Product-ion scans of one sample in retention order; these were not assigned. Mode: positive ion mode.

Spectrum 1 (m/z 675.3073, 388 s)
strong (>30%): 313.156 327.172
medium (5-30%): 184.073 231.114 255.114 283.107 314.159 315.135 316.143 328.175 329.115 373.138 469.196 527.233 545.241 675.308
weak (<5%): 188.071 241.135

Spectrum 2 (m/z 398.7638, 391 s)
strong (>30%): 319.195 337.207
medium (5-30%): 125.000 163.015 184.074 296.298 297.301 313.213 320.207 331.213 338.214 339.220 341.199 355.221
weak (<5%): 95.083 181.032 321.216 379.329

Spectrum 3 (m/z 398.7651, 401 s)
strong (>30%): 319.194 337.209
medium (5-30%): 86.097 124.998 163.016 181.026 184.073 216.978 313.206 320.199 331.218 338.208 339.221 355.212
weak (<5%): 119.084 258.042 321.209 341.196

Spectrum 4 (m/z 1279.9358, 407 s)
strong (>30%): 184.073 522.359 758.579
medium (5-30%): 104.105 185.075 523.361 759.573 760.598 780.563 1279.943
weak (<5%): 504.351 721.486 781.563

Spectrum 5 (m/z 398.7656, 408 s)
strong (>30%): 337.208
medium (5-30%): 125.000 163.016 184.074 216.983 313.204 319.195 320.198 321.202 331.217 338.211 339.223
weak (<5%): 85.027 86.095 109.097 190.964 335.194 340.225

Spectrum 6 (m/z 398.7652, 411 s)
strong (>30%): 319.196 337.210
medium (5-30%): 86.097 98.982 124.997 163.016 181.027 184.075 216.981 313.211 320.199 331.219 332.224 338.215 339.223 355.221
weak (<5%): 321.214 357.234

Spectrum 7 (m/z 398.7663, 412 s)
strong (>30%): 319.197 337.207
medium (5-30%): 125.001 163.014 181.030 184.075 216.979 313.209 320.201 321.215 331.214 338.212 339.219 355.218
weak (<5%): 86.093 283.264 341.217 360.225

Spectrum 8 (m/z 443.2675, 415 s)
strong (>30%): 179.035 221.045
medium (5-30%): 149.060 151.035 151.072 165.056 167.069 169.050 180.039 184.073 193.049 195.063 211.060 222.051 319.197 337.204 338.212 339.218

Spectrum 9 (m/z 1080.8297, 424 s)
strong (>30%): 721.488 780.559 781.564
medium (5-30%): 146.982 184.074 313.158 575.515 597.487 598.492 599.505 722.489 723.497 780.455 782.568 783.570
weak (<5%): 341.307 465.244 576.512

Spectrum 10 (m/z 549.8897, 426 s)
strong (>30%): 319.198 337.209 478.337
medium (5-30%): 89.061 163.014 184.072 303.186 313.206 314.219 320.201 331.220 338.213 339.224 355.216 419.252 419.283 479.331 502.331

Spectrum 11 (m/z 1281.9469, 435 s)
strong (>30%): 184.074 524.375 758.577
medium (5-30%): 185.076 525.379 759.580 760.589 1281.946
weak (<5%): 104.106 506.365 761.594

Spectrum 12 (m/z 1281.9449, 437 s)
strong (>30%): 184.074 524.375
medium (5-30%): 185.078 525.379 758.576 759.582 760.594 1281.939
weak (<5%): 104.107

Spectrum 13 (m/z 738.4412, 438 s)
strong (>30%): 184.073
medium (5-30%): 147.047 185.077 191.076 239.093
weak (<5%): 124.996 129.092 133.087 145.067 165.059 186.074 189.092 235.100 240.096 735.592

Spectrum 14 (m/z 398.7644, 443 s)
strong (>30%): 337.206
medium (5-30%): 125.000 163.017 181.018 184.072 295.194 311.295 313.208 319.198 320.196 331.218 338.209 339.219
weak (<5%): 95.084 104.108 296.202 341.210 355.216

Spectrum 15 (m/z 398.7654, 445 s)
strong (>30%): 319.195 337.207
medium (5-30%): 86.097 125.001 163.016 184.074 216.981 311.298 320.206 331.222 338.212 339.223 355.217
weak (<5%): 115.969 166.064 180.958 313.206 357.224

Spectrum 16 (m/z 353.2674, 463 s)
strong (>30%): 184.073 189.005 264.269
medium (5-30%): 124.999 130.998 132.995 157.014 161.015 170.996 174.989 176.980 185.010 191.001 195.068 199.027 203.025 205.018 265.271

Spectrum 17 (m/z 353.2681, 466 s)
strong (>30%): 184.073 264.268
medium (5-30%): 86.096 95.084 98.982 125.001 130.999 149.013 185.081 230.143 256.262 265.276 295.195 313.207 314.216 331.220 332.230 353.271

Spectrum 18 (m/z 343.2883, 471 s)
strong (>30%): 184.074 264.271
medium (5-30%): 125.001 185.080 256.264 265.273
weak (<5%): 86.095 96.077 98.980 126.007

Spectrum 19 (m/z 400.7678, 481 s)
strong (>30%): 184.073
medium (5-30%): 124.998 197.079 262.257 264.270 337.210 339.217
weak (<5%): 123.076 151.073 163.014 224.059 226.059 231.953 258.006 272.992 313.205 319.196 331.216

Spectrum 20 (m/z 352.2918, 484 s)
strong (>30%): 184.074 264.270
medium (5-30%): 86.096 125.001 185.078 265.275
weak (<5%): 98.985 236.242 256.267

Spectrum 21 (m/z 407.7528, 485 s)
strong (>30%): 124.998 163.015 184.073
medium (5-30%): 86.099 131.001 140.988 170.991 172.997 174.991 181.025 185.077 189.004 190.999 203.022 215.022 258.002 264.271 335.164

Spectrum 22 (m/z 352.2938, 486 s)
strong (>30%): 184.073 264.269
medium (5-30%): 125.000 236.236 265.271
weak (<5%): 86.096 98.982 185.077 256.265 264.233

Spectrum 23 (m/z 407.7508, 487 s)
strong (>30%): 184.073
medium (5-30%): 121.101 124.999 143.004 163.019 164.019 174.993 177.019 181.019 183.042 184.989 185.016 189.005 191.005 199.027 227.034 264.269 335.151

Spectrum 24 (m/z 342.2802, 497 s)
strong (>30%): 125.000 184.072 262.253 264.270
medium (5-30%): 86.097 185.078 263.253
weak (<5%): 98.980 104.107 125.994 142.982 187.007 236.240 265.275

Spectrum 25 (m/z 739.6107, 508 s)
strong (>30%): 184.073 381.297
medium (5-30%): 382.299
weak (<5%): 341.303 383.307 478.336

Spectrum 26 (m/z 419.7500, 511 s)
strong (>30%): 163.015 181.024 184.073
medium (5-30%): 86.098 116.982 124.998 131.001 140.985 154.999 157.017 169.016 176.986 185.008 189.008 191.034 209.011 211.024 358.162

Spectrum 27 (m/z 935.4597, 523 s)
strong (>30%): 935.452
medium (5-30%): 133.084 147.044 148.047 184.075 191.076
weak (<5%): 102.094 131.068 145.066 149.045 189.094 235.101 277.209 326.003 478.333

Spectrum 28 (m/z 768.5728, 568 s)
strong (>30%): 184.072
medium (5-30%): 341.305 625.519 626.521 627.533
weak (<5%): 185.074 203.177 339.288 628.542 629.547

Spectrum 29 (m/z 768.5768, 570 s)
strong (>30%): 184.073
medium (5-30%): 185.076 341.306 625.520 627.535 628.539
weak (<5%): 339.289 626.523 629.551

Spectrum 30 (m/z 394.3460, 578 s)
strong (>30%): 394.348
medium (5-30%): 134.096 184.073 262.253 323.264
weak (<5%): 86.096 185.077 236.239 264.268 322.248

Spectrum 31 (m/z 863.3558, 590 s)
strong (>30%): 863.361
medium (5-30%): 147.048 184.070 191.072
weak (<5%): 133.086 145.066 146.983 165.056 177.114 189.090 192.072 195.046 225.043 233.124 283.025 525.296 603.540 702.394

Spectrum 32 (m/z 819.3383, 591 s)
strong (>30%): 184.072 819.335
medium (5-30%): 185.074
weak (<5%): 86.097 133.080 186.078

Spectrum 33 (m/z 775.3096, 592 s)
strong (>30%): 184.075
medium (5-30%): 185.078 385.275 775.308
weak (<5%): 186.078 386.282 773.597

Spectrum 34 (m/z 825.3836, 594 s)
strong (>30%): 184.073
medium (5-30%): 147.047 177.113 185.077 191.072 825.378
weak (<5%): 124.999 133.086 144.077 145.070 166.089 192.075 225.047 283.177 525.292 569.322 715.377 822.648

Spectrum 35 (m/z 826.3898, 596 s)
strong (>30%): 147.046 184.072
medium (5-30%): 133.089 144.079 145.067 177.112 185.076 189.096 191.073 354.121 368.133 797.513 798.512 826.379
weak (<5%): 124.997 192.082 265.161 647.498

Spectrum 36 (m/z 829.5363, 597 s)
strong (>30%): 146.981 184.072 354.117 367.126 368.129 797.503 798.511 829.534
medium (5-30%): 147.047 353.117 369.148 385.146 399.151 647.495 649.511 771.492 773.513 799.504

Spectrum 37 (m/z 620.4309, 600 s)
strong (>30%): 477.987 540.007
medium (5-30%): 267.940 287.949 289.944 331.954 351.959 393.972 413.982 415.972 451.355 452.359 455.987 457.980 475.996 541.013 558.017 620.428

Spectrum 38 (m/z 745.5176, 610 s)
strong (>30%): 184.072 713.492 714.495
medium (5-30%): 185.078 715.500
weak (<5%): 124.997 164.109 287.141 299.103 447.184 603.532 605.564 716.499

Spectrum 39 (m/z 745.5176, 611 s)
strong (>30%): 184.072 713.492 714.496
medium (5-30%): 299.100 715.499
weak (<5%): 149.093 163.110 165.090 185.077 287.139 447.189 716.497 745.516

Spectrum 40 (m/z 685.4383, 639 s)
strong (>30%): 685.437
weak (<5%): 609.398

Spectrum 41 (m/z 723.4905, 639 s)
strong (>30%): 495.266 551.328 552.332 607.392 685.437
medium (5-30%): 439.206 496.267 553.340 608.394 609.404 663.455 664.457 686.440
weak (<5%): 383.144 440.201 497.273 665.483 685.301

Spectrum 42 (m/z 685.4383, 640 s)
strong (>30%): 685.436
weak (<5%): 685.221

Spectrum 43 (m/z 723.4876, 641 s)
strong (>30%): 495.267 551.330 552.334 607.391 663.452 685.436
medium (5-30%): 439.203 496.270 497.269 553.334 608.396 609.393 664.456 686.440
weak (<5%): 383.139 440.208 665.462 685.326

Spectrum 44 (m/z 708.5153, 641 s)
strong (>30%): 495.265 551.328 552.330 607.392 608.395 663.452
medium (5-30%): 439.206 496.272 497.275 553.335 609.400 664.457 665.459
weak (<5%): 184.070 383.144 440.204 495.143 663.348

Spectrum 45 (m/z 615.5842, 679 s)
strong (>30%): 615.582
medium (5-30%): 184.070

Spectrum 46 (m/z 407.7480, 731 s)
strong (>30%): 124.999 163.014 174.988 184.072 189.004
medium (5-30%): 86.094 140.984 157.015 169.015 170.994 181.024 185.010 191.001 199.024 203.019 225.041 333.149 335.164

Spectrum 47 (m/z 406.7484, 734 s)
strong (>30%): 124.999 163.014 184.072 189.004 333.150 335.165
medium (5-30%): 86.096 170.995 174.989 181.023 185.010 214.939 255.069 256.002 331.134 334.163 336.170 351.160

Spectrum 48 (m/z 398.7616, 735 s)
strong (>30%): 319.193 337.204
medium (5-30%): 124.999 163.014 181.024 184.071 313.205 320.198 331.214 338.207 339.219
weak (<5%): 115.960 133.969 198.965 216.978 295.193 321.205 355.215

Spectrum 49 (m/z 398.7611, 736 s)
strong (>30%): 319.194 337.204
medium (5-30%): 86.094 115.959 124.998 133.970 163.015 181.024 184.072 313.202 320.196 331.217 338.206 339.217
weak (<5%): 216.978 321.206 332.217 355.215

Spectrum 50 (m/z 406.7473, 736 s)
strong (>30%): 124.999 163.014 184.071 333.150 335.164
medium (5-30%): 174.991 178.978 181.024 189.003 241.054 255.069 256.001 331.130 334.163 336.168 337.176 351.157 353.178

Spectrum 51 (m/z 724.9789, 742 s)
strong (>30%): 701.959 703.959
medium (5-30%): 582.013 602.016 637.939 681.957 683.952 685.957 702.963 711.956 712.959 713.953 724.969
weak (<5%): 560.988 663.945 665.943 703.878 704.958

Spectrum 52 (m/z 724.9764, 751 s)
strong (>30%): 683.948 701.963 703.958
medium (5-30%): 582.017 637.953 681.952 685.956 702.967 711.954 713.961 724.984
weak (<5%): 540.982 583.039 602.010 663.948 684.960 704.960 712.967

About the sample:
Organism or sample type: Homo sapiens
MS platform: maXis
This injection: material: plasma
Project: S aureus infection biomarkers
Keywords: GNPS, Metabolomics, plasma, human
Accession: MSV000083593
